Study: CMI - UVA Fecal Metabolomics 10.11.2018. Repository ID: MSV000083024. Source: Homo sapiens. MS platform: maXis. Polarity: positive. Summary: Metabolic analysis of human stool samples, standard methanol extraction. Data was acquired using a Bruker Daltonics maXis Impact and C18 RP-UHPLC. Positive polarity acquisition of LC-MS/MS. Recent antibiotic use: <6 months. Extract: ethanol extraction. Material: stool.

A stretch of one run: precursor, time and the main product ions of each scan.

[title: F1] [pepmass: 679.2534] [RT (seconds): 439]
83.0878/9
125.0997/8
135.1187/15
145.0314/8
145.9800/9
151.0137/11
202.8775/9
237.1198/9
251.0877/8
267.0502/8
279.9525/8
324.3284/11
337.1068/53
338.1086/15
350.2179/10
351.2864/100
352.2985/20
365.1394/62
366.1540/8
512.7595/10
676.4890/8
677.4561/9

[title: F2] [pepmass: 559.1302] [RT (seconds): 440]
81.0704/11
131.9727/6
155.0645/8
201.8634/6
226.0456/6
227.1839/7
232.1147/7
233.0815/8
246.0650/7
248.9804/7
270.9841/7
330.2106/6
337.1033/7
338.6997/8
342.2731/8
372.1090/6
411.3640/17
467.7195/7
515.2905/6
556.3677/6
557.4351/8
559.1358/100

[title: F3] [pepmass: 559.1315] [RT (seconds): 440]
77.0383/11
81.0346/9
115.0799/9
121.0652/14
123.0404/14
124.0560/10
142.0766/10
205.0896/13
219.1777/10
221.1213/13
223.0677/9
225.0365/10
227.1294/12
265.2604/19
278.1034/11
358.0642/9
359.1661/10
373.1042/9
405.9483/9
412.3581/10
551.8224/10
559.1303/100

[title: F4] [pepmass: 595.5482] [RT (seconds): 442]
75.0256/6
77.0040/6
81.0689/9
83.0296/4
85.0624/5
99.0632/5
113.0368/4
113.0768/5
117.0368/5
118.0379/5
129.0709/5
143.0559/4
147.0824/4
166.0947/5
197.0797/5
221.0764/5
297.2406/4
301.1530/4
331.2427/4
577.5403/13
593.3904/4
595.5496/100

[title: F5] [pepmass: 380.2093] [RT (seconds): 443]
130.9985/22
140.9904/19
143.0023/37
152.9939/21
154.9995/20
170.9937/33
174.9918/30
184.9841/19
185.0096/34
189.0077/40
191.0033/41
195.0666/26
199.0162/21
203.0232/43
209.0841/25
223.0976/19
283.1208/29
337.1698/51
339.1836/68
341.1783/43
357.1950/100
359.1923/29

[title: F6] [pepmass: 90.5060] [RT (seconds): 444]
77.9310/8
88.0036/100
89.0026/23

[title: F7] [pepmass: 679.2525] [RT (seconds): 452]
125.0013/8
195.0659/11
195.1374/7
199.0897/7
201.0886/7
209.0752/8
220.0544/7
238.1413/8
335.2216/7
336.2194/9
337.0269/7
337.1100/50
337.1661/7
350.2367/7
365.1354/100
366.1355/36
424.1324/7
427.3476/7
447.2761/7
521.2557/9
637.2271/7
677.4370/8

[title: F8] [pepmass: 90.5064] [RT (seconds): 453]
80.0000/14
84.9479/19
87.0090/11
88.0034/100
89.0056/12

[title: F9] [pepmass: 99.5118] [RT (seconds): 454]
76.9383/6
78.9994/25
83.9937/9
87.0054/9
88.0030/64
88.9778/15
94.9312/6
96.0098/11
97.0080/100
98.0068/72

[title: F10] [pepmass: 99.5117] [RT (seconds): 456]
78.9982/3
79.9955/7
82.9966/5
88.0041/44
89.0021/16
97.0088/100
97.0320/5
97.0982/3
97.1091/4
98.0065/20

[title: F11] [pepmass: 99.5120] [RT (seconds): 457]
75.9412/6
76.9309/6
84.9469/6
88.0036/92
88.0577/10
89.0022/13
97.0072/100
98.0062/19

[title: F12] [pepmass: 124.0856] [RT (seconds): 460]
83.0596/17
84.9357/9
102.9560/10
115.9626/22
116.9728/22
124.0859/100

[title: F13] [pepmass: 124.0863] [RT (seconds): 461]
81.0699/6
83.0622/12
116.9723/15
124.0874/100

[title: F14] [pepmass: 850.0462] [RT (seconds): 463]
127.9664/5
183.0969/6
212.9166/5
226.0184/5
227.9256/7
245.9331/14
278.9651/5
313.2930/6
319.9281/6
385.2389/6
431.9488/11
453.3488/6
524.2588/5
563.9653/13
585.9815/6
635.9670/5
655.9767/11
675.9855/17
807.9970/100
809.0022/18
847.5143/8
850.0540/23

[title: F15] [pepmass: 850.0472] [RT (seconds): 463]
99.0561/3
113.0158/2
175.9856/7
183.9534/4
227.9268/4
236.9618/3
250.9078/2
270.9265/3
299.9341/5
319.9360/4
451.9534/6
471.9580/3
485.2451/3
531.9585/3
563.9679/4
583.9758/6
655.9800/4
675.9856/11
676.4331/3
808.0018/100
808.9961/14
850.0441/10

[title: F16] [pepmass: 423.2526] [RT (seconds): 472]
95.0854/17
121.1022/22
123.0388/18
140.9903/15
142.9999/17
157.0203/22
173.0118/25
174.9887/37
175.1561/17
185.0148/15
189.0032/15
205.1952/16
223.1006/18
341.1986/40
359.2072/68
361.2041/38
377.2229/57
378.2248/30
379.2190/42
395.2302/100
396.2319/28
397.2283/43

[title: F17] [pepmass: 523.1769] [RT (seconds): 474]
129.9902/16
133.9814/19
140.0843/13
153.9895/15
163.0127/17
192.8539/15
192.8761/21
212.8813/14
226.0876/14
243.8924/21
272.9444/14
286.9464/18
296.9689/18
299.1351/14
300.9775/14
310.9425/15
311.9427/13
360.0411/18
363.0116/14
439.0767/13
521.3080/100
521.3745/21

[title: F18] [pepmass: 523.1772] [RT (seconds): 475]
131.9845/23
152.9954/16
157.0043/20
194.9034/18
209.8784/25
210.9425/17
214.8916/16
238.8789/24
240.9223/23
268.9470/17
272.9267/20
280.9430/17
285.1006/16
297.3248/19
300.9669/20
361.1865/16
384.0227/17
437.0927/32
456.1054/19
477.1591/17
479.3961/32
521.3068/100

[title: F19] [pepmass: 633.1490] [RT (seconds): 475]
81.0687/10
87.0441/9
130.9999/15
157.0330/9
182.9710/11
207.0355/13
223.0581/23
225.0415/11
225.0624/21
226.0437/12
227.0368/14
285.0320/10
345.1860/10
357.0583/11
358.0630/12
371.1165/10
372.1029/16
373.0967/10
429.1005/13
452.3474/10
631.4243/12
633.1566/100

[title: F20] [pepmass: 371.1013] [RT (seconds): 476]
75.0249/29
91.0570/38
95.0152/16
105.0362/22
113.0228/16
133.0149/16
147.1172/16
149.0591/20
171.0244/21
177.9844/25
197.9739/18
223.0551/17
268.9742/25
285.0095/100
287.0233/19
296.1634/17
297.1357/17
304.0254/20
331.3008/50
332.2905/21
355.0674/40
360.2088/17

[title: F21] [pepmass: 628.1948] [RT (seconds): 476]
149.0438/42
190.9985/24
207.0324/63
223.0638/77
225.0440/89
226.0415/28
227.0228/29
248.9867/56
281.0522/27
285.0080/70
299.0606/67
299.1500/25
300.0616/27
312.1561/26
344.0020/23
355.0686/100
356.0659/48
359.0200/24
371.1104/78
374.1069/22
445.1207/28
625.3077/26

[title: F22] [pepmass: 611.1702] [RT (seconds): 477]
91.0561/14
207.0338/22
223.0631/46
225.0424/51
226.0471/10
266.9964/18
268.9770/10
271.1104/11
281.0513/11
285.0112/32
286.0051/10
299.0647/35
355.0684/100
356.0725/26
357.0728/35
359.0319/16
371.0995/65
372.1041/19
373.0915/24
429.0953/19
431.0849/10
609.3579/50

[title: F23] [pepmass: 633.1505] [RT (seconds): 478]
81.0708/13
99.0425/10
106.0719/8
122.1034/9
165.0735/9
173.1002/8
208.0333/13
213.0426/10
220.1319/9
223.0687/11
225.0485/16
228.8680/12
253.1053/8
255.1198/11
279.8629/9
287.0033/11
309.8998/8
328.0143/8
384.7374/9
431.0816/12
525.1379/11
633.1517/100

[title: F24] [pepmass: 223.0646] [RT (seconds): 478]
106.0295/88
107.0819/61
116.9723/47
137.9620/55
143.1225/57
155.9760/100
167.1373/69
177.9564/59
185.9366/37
191.0016/63
198.9779/41
201.9668/33
207.0338/100
209.0092/86
210.9909/73
212.9543/71
213.8060/22

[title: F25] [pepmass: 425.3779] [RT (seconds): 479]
93.0684/25
95.0868/58
107.0852/27
109.0993/50
119.0815/27
121.0995/29
123.1175/54
128.0668/25
135.1164/25
143.0882/26
144.0910/41
161.1325/45
173.1288/26
187.1451/26
190.1721/27
205.1914/45
217.1963/27
243.2085/42
255.2032/37
271.2038/28
285.2511/26
425.3724/100

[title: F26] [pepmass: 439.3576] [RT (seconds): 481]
81.0704/10
83.0504/7
85.1019/7
95.0173/6
95.0827/9
123.1165/15
135.1141/14
149.0945/13
151.0352/7
159.1173/7
165.1009/8
169.1014/6
176.1238/7
177.1601/7
182.1162/7
187.0770/6
203.1788/11
259.1220/7
295.2389/7
351.7921/7
377.1517/6
439.3556/100

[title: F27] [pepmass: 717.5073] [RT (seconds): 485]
81.0306/100
100.0853/22
101.0952/41
102.0993/23
115.0755/36
117.0895/81
137.1054/23
157.1051/82
158.1017/23
186.1234/41
215.1448/41
233.1780/35
273.1955/31
331.2061/24
371.2449/40
389.2524/24
390.2551/35
422.4026/21
447.2932/73
448.3191/43
505.3358/25
561.3779/29

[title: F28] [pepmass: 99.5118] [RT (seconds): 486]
79.0013/16
83.9962/9
88.0037/100
89.0027/19
97.0093/98
97.9179/15
98.0056/43

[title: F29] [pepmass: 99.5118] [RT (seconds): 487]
78.9979/10
88.0046/35
88.0776/1
89.0005/8
90.0219/3
92.9443/3
97.0084/100
98.0070/47

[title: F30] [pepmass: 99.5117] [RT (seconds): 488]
78.9994/12
83.9967/5
88.0038/64
89.0005/23
89.0203/8
96.9519/7
97.0080/100
98.0033/19

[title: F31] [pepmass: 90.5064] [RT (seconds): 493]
78.9986/40
83.9972/17
84.9447/10
88.0042/100
89.0043/21

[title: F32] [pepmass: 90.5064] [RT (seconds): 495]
78.9972/29
83.9969/40
88.0044/100

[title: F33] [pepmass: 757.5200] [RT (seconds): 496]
81.0306/3
87.0431/3
117.0923/7
120.0474/4
137.0493/3
137.1060/3
160.0779/4
166.1274/3
167.1394/4
184.0705/5
193.0501/3
212.8856/3
223.0952/3
233.1735/4
244.1717/3
320.1803/3
381.8249/3
401.7397/3
535.2703/4
594.5050/3
754.7322/4
757.5163/100

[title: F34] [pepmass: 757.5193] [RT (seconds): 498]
81.0318/3
85.0982/3
95.0786/2
117.0907/3
119.0276/2
151.0368/2
178.0739/2
206.1340/2
261.1071/2
274.1179/3
279.1024/3
295.9860/3
331.2358/2
389.2502/3
413.4092/3
415.2315/3
441.2371/2
505.3391/3
512.3372/2
737.4991/3
755.2407/2
757.5151/100

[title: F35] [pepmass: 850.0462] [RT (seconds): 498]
164.9619/4
227.9255/6
228.9107/6
241.9474/5
243.9465/4
245.9335/13
248.9185/10
283.2626/8
298.9152/4
299.9243/8
314.2626/4
320.9145/5
429.3748/5
561.9631/4
563.9588/5
655.9753/5
675.9814/9
747.4915/4
808.0012/100
808.9451/4
809.0045/27
850.0457/10

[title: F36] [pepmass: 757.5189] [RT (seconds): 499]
111.1172/3
115.0690/3
123.0427/4
143.1032/3
157.1056/3
171.0995/3
175.1007/3
175.1314/3
176.1364/4
184.0752/4
186.1275/6
215.1485/3
261.2275/3
291.2189/4
343.2625/3
351.2268/3
422.0709/3
447.2965/6
563.3814/4
679.4525/4
716.4023/3
757.5217/100

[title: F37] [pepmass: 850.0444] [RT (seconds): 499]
107.9665/4
117.0891/5
121.0633/4
175.9848/6
212.9130/9
227.9250/6
244.9264/4
245.9345/10
249.9034/6
266.2664/4
317.9434/4
319.9332/6
438.2787/4
543.9607/8
563.9759/7
583.9755/5
655.9745/4
675.9810/19
695.9765/6
808.0013/100
808.9995/20
850.0526/9

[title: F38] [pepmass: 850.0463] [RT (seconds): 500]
108.0845/8
186.9774/4
212.9150/11
216.9948/5
227.9244/7
228.9096/4
245.9368/10
299.9317/5
317.9409/5
357.9537/5
388.9941/4
403.1761/4
431.9489/11
462.0073/7
483.2585/4
508.5073/7
543.9693/6
617.4876/5
675.9818/13
807.9980/100
809.0123/15
850.0571/11

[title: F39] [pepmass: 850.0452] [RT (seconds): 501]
212.9129/5
225.9346/5
227.9200/5
228.9070/11
245.9380/11
246.9244/7
248.9192/7
299.9268/5
328.9628/5
328.9887/5
339.9387/6
359.9489/5
533.3871/5
543.9622/9
675.9803/14
677.0042/7
808.0004/100
809.0047/24
809.9869/5
810.0403/6
847.5812/5
850.0447/8

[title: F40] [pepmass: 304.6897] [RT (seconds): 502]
81.0658/14
91.0532/27
107.0844/13
108.0556/12
116.9715/31
126.9659/23
128.9633/12
139.9875/100
142.9725/14
143.0248/14
162.9093/15
171.9809/27
175.1074/13
179.1748/20
191.1031/12
197.0126/26
228.1289/14
256.0829/15
271.1454/15
272.1919/12
279.9132/18
280.1692/28

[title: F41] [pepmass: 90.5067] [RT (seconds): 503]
83.9954/61
88.0042/100
89.0001/37

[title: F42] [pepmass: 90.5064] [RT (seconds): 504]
78.9979/63
83.9997/100
88.0077/89
89.0012/69

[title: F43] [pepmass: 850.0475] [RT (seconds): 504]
136.1012/3
175.9902/7
210.9184/3
228.9064/3
232.9241/4
236.9565/3
245.9358/18
246.9200/4
248.9151/4
256.9654/5
283.2696/3
299.9272/3
320.9187/3
365.1243/4
563.9606/3
655.9626/6
675.9800/6
695.9901/5
808.0007/100
808.9964/19
810.0222/3
850.0494/12

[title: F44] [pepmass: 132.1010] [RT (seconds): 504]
84.9450/5
86.0954/100
88.0036/18
92.9032/6
92.9466/14
97.0074/18
98.0080/10
100.0108/7
102.9376/6
111.0170/9
115.9638/17
121.9669/8
132.1025/43

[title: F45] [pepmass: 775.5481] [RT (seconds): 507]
81.0312/38
87.0443/40
99.0812/28
117.0896/50
157.1048/23
175.1343/33
186.1229/72
233.1818/31
244.1628/24
273.1817/36
313.1928/29
331.2093/24
389.2497/29
447.2903/100
448.3027/25
505.3339/34
563.3849/31
564.3786/31
621.4254/53
679.4692/43
693.9818/60
737.5163/85

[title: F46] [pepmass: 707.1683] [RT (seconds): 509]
149.0437/5
207.0264/5
210.0112/7
223.0649/7
225.0374/6
266.9999/11
286.0068/8
297.0790/8
301.0593/7
339.2692/6
355.0845/6
356.0722/12
357.0673/10
365.1344/29
366.1366/6
371.1077/6
372.0998/6
373.0979/13
429.0899/9
431.0794/5
447.1277/6
707.1683/100

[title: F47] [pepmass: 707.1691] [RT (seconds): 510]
181.9494/10
184.0766/11
194.0011/9
207.0322/15
221.1164/10
224.0731/11
225.0476/9
229.1061/10
237.1110/12
262.2403/9
266.9945/9
283.0307/11
355.0694/9
357.0717/11
365.1375/42
366.1445/25
373.1024/10
374.0854/16
487.7292/11
519.3419/9
580.9853/9
707.1690/100

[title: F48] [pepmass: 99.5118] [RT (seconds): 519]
78.9997/15
79.9954/5
88.0038/24
89.0017/19
97.0094/100
97.1207/6
98.0076/31

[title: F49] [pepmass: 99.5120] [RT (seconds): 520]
76.9325/4
78.9991/16
83.9973/8
88.0035/37
88.0470/4
89.0041/10
97.0094/100
98.0064/20

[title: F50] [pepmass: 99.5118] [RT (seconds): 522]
78.9977/27
83.9985/8
88.0035/51
89.0054/9
94.9449/5
96.9488/15
97.0100/100
98.0074/38

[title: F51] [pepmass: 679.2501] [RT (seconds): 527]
157.0972/7
163.1142/9
166.1306/9
173.0111/10
178.9709/7
193.1892/10
203.0876/11
234.8734/9
253.1553/11
254.2870/12
282.2788/21
337.1078/62
344.2089/9
365.1374/100
366.1405/15
403.2191/7
583.9064/11
658.6400/9
664.6566/8
666.6301/13
675.4886/9
677.4777/10

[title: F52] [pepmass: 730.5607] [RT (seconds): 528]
76.0384/11
81.0291/6
93.0675/7
107.0837/7
108.0847/7
117.0914/10
133.1013/8
158.0773/7
171.1149/9
213.1672/7
215.1405/7
224.1670/7
225.1094/6
227.1395/8
319.2377/11
337.2527/37
338.2529/7
412.2852/100
413.2935/11
414.2938/7
430.2931/7
730.5596/7

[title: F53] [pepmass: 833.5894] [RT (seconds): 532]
81.0302/79
99.0789/47
101.0954/30
117.0918/88
157.1060/25
175.1347/44
177.1187/29
186.1255/67
215.1418/24
331.2103/47
389.2515/34
445.2727/26
447.2910/70
505.3317/51
563.3773/100
621.4073/57
661.4431/30
679.4628/81
680.4676/26
737.4987/39
738.5049/28
830.5037/30

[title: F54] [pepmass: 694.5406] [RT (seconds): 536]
89.0593/5
119.0835/5
133.0990/9
135.1143/6
145.1026/11
146.1015/8
158.0823/8
161.1291/7
173.1316/6
175.1494/7
177.1215/10
201.1627/18
203.1368/5
215.1819/20
227.1792/7
243.2074/7
264.1607/6
298.2602/6
321.2507/6
339.2679/11
414.3033/100
415.2961/18

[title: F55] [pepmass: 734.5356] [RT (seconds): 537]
81.0307/11
109.0646/6
128.0610/9
129.0728/6
164.9997/6
177.1332/9
184.0723/9
185.0103/6
211.0213/6
225.1635/6
255.1547/6
264.2647/10
299.0681/6
331.2147/6
386.8300/6
436.2873/6
448.2896/6
454.2934/8
464.1046/6
595.1551/6
732.4954/7
734.5362/100

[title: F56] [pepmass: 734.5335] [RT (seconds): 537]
95.0089/7
105.0707/8
108.0830/7
117.0935/8
127.1100/7
139.0718/8
149.0464/11
176.7866/7
184.0714/13
200.1269/7
211.2106/8
217.0099/8
226.0296/7
415.2962/8
454.2928/7
458.3365/8
659.4920/9
680.4659/10
695.2102/8
731.3827/7
731.6355/9
734.5317/100

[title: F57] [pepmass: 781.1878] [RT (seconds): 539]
87.0445/20
115.0743/27
117.0903/65
157.1222/17
223.0658/17
225.0434/17
225.9333/16
233.1386/14
233.1748/38
241.9474/14
254.9706/13
267.0012/19
281.0525/14
291.2201/16
355.0660/16
361.0270/13
372.1062/23
373.0960/34
429.9386/13
693.9910/66
694.9956/15
781.1893/100

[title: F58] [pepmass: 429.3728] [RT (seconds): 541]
81.0698/7
117.0674/8
119.0822/7
136.0820/6
145.9515/8
150.0970/8
161.9682/6
163.1132/10
165.0913/100
177.0937/8
178.0896/9
205.1194/7
209.0752/8
219.1391/13
225.0493/8
233.1498/8
271.2054/8
345.2757/9
401.3476/6
411.3614/7
427.3015/19
429.3748/88

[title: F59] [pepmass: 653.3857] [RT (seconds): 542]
81.0706/3
83.0848/4
96.0797/4
155.0384/4
170.0585/4
181.0797/3
195.8046/4
242.9622/4
250.7863/4
259.0876/3
264.2665/26
337.1038/100
338.1122/12
339.1061/4
375.1136/3
550.4177/3
605.9802/4
607.3813/3
633.6474/4
650.4174/3
651.4760/5
653.3862/77

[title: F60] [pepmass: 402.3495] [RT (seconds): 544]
95.0832/3
105.0332/12
120.0552/3
121.0613/5
135.9801/3
136.0504/22
137.0593/33
138.0684/15
159.9932/3
163.0738/13
177.0920/9
178.0957/5
187.1092/3
195.1221/3
219.9397/4
304.0790/4
346.9466/4
347.9844/4
351.8332/4
352.6780/5
400.3108/7
402.3480/100

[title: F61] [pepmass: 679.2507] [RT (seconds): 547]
81.0284/7
118.0956/5
159.1216/9
184.0772/7
193.0472/5
229.9813/5
252.2699/5
277.2367/7
278.2066/6
281.2655/5
286.1592/5
310.1651/5
337.1058/36
338.1015/8
338.1269/6
365.1353/100
366.1355/9
379.1616/6
495.2361/6
588.6419/5
664.6288/10
676.4868/6

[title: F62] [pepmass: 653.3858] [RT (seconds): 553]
97.0649/7
115.0792/7
155.1833/5
163.8662/4
211.0968/4
251.0865/4
252.2676/9
264.2693/17
282.2720/4
308.2661/6
317.1487/5
337.1054/82
338.1129/15
395.2904/4
525.2950/4
615.3776/4
634.5995/4
634.6430/5
636.6199/5
650.4901/9
651.4578/6
653.3923/100

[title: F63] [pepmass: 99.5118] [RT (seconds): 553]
78.9953/13
84.9445/10
88.0032/88
89.0034/20
90.9323/10
97.0083/100
98.0040/38
